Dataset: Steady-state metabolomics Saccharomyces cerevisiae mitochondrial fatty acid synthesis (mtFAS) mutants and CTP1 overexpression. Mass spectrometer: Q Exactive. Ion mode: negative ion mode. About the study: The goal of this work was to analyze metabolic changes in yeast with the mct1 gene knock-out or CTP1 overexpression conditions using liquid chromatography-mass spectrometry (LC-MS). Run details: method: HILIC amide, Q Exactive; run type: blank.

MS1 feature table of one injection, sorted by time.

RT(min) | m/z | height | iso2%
2.75 | 307.142 | 1.1e6 | -
2.75 | 133.056 | 1.2e6 | -
2.76 | 223.074 | 5.7e6 | -
2.76 | 141.021 | 5.1e6 | -
2.76 | 278.116 | 3.9e6 | -
2.76 | 253.084 | 3.2e6 | -
2.76 | 186.042 | 2.4e6 | -
2.76 | 156.032 | 1.8e6 | -
2.76 | 224.058 | 1.8e6 | -
2.76 | 317.126 | 1.8e6 | -
2.76 | 251.068 | 1.4e6 | -
2.76 | 142.016 | 1.4e6 | -
2.76 | 344.137 | 1.4e6 | -
2.76 | 277.120 | 1.3e6 | -
2.76 | 288.100 | 1.1e6 | -
2.76 | 128.013 | 1.1e6 | -
2.76 | 270.099 | 1.1e6 | -
2.76 | 318.121 | 1.1e6 | -
2.76 | 145.028 | 1.1e6 | -
2.77 | 181.052 | 4.7e6 | -
2.77 | 235.074 | 3.0e6 | -
2.77 | 129.046 | 3.0e6 | -
2.77 | 131.041 | 2.7e6 | -
2.77 | 140.026 | 1.9e6 | -
2.77 | 122.056 | 1.8e6 | -
2.77 | 103.018 | 1.8e6 | -
2.77 | 215.069 | 1.8e6 | -
2.77 | 134.040 | 1.7e6 | -
2.77 | 121.056 | 1.7e6 | -
2.77 | 221.058 | 1.5e6 | -
2.77 | 231.100 | 1.4e6 | -
2.77 | 84.028 | 1.3e6 | -
2.79 | 202.110 | 1.7e6 | -
2.79 | 227.094 | 1.4e6 | -
2.79 | 201.097 | 1.5e6 | -
2.79 | 285.110 | 1.1e6 | -
2.79 | 204.053 | 1.1e6 | -
2.79 | 134.895 | 3.8e6 | -
2.80 | 145.016 | 2.8e6 | -
2.80 | 130.029 | 2.1e6 | -
2.80 | 133.016 | 2.0e6 | -
2.83 | 82.030 | 6.1e6 | -
2.85 | 81.046 | 5.0e6 | -
2.85 | 79.030 | 3.8e6 | -
2.85 | 106.037 | 2.7e6 | -
2.85 | 106.005 | 2.2e6 | -
2.85 | 118.045 | 2.2e6 | -
2.85 | 101.000 | 1.8e6 | -
2.85 | 80.002 | 1.5e6 | -
2.85 | 170.060 | 1.1e6 | -
2.86 | 141.021 | 6.4e6 | -
2.86 | 107.038 | 6.2e6 | -
2.86 | 108.021 | 6.1e6 | -
2.86 | 158.036 | 5.3e6 | -
2.86 | 130.045 | 4.9e6 | -
2.86 | 106.038 | 4.7e6 | -
2.86 | 132.021 | 4.4e6 | -
2.86 | 238.085 | 4.2e6 | -
2.86 | 118.005 | 4.1e6 | -
2.86 | 222.078 | 3.8e6 | -
2.86 | 212.058 | 3.5e6 | -
2.86 | 208.063 | 3.3e6 | -
2.86 | 145.016 | 3.2e6 | -
2.86 | 124.015 | 3.1e6 | -
2.86 | 119.036 | 3.1e6 | -
2.86 | 121.060 | 3.0e6 | -
2.86 | 197.058 | 2.8e6 | -
2.86 | 103.018 | 2.6e6 | -
2.86 | 167.036 | 2.6e6 | -
2.86 | 133.016 | 2.5e6 | -
2.86 | 198.042 | 2.5e6 | -
2.86 | 130.029 | 2.5e6 | -
2.86 | 140.026 | 2.1e6 | -
2.86 | 168.032 | 2.0e6 | -
2.86 | 221.058 | 2.0e6 | -
2.86 | 180.032 | 2.0e6 | -
2.86 | 136.015 | 2.0e6 | -
2.86 | 183.031 | 1.9e6 | -
2.86 | 128.026 | 1.8e6 | -
2.86 | 194.047 | 1.8e6 | -
2.86 | 107.013 | 1.5e6 | -
2.86 | 172.027 | 1.4e6 | -
2.86 | 106.048 | 1.4e6 | -
2.86 | 92.029 | 1.4e6 | -
2.86 | 184.026 | 1.3e6 | -
2.86 | 105.034 | 1.3e6 | -
2.86 | 234.078 | 1.3e6 | -
2.86 | 220.063 | 1.3e6 | -
2.86 | 321.121 | 1.2e6 | -
2.86 | 169.016 | 1.2e6 | -
2.86 | 128.013 | 1.2e6 | -
2.86 | 134.000 | 1.2e6 | -
2.87 | 106.045 | 5.9e6 | -
2.87 | 121.056 | 2.1e6 | -
2.87 | 263.105 | 1.9e6 | -
2.87 | 280.095 | 1.7e6 | -
2.87 | 188.066 | 1.2e6 | -
2.87 | 160.015 | 1.1e6 | -
2.87 | 106.078 | 1.1e6 | -
2.89 | 197.047 | 1.9e6 | -
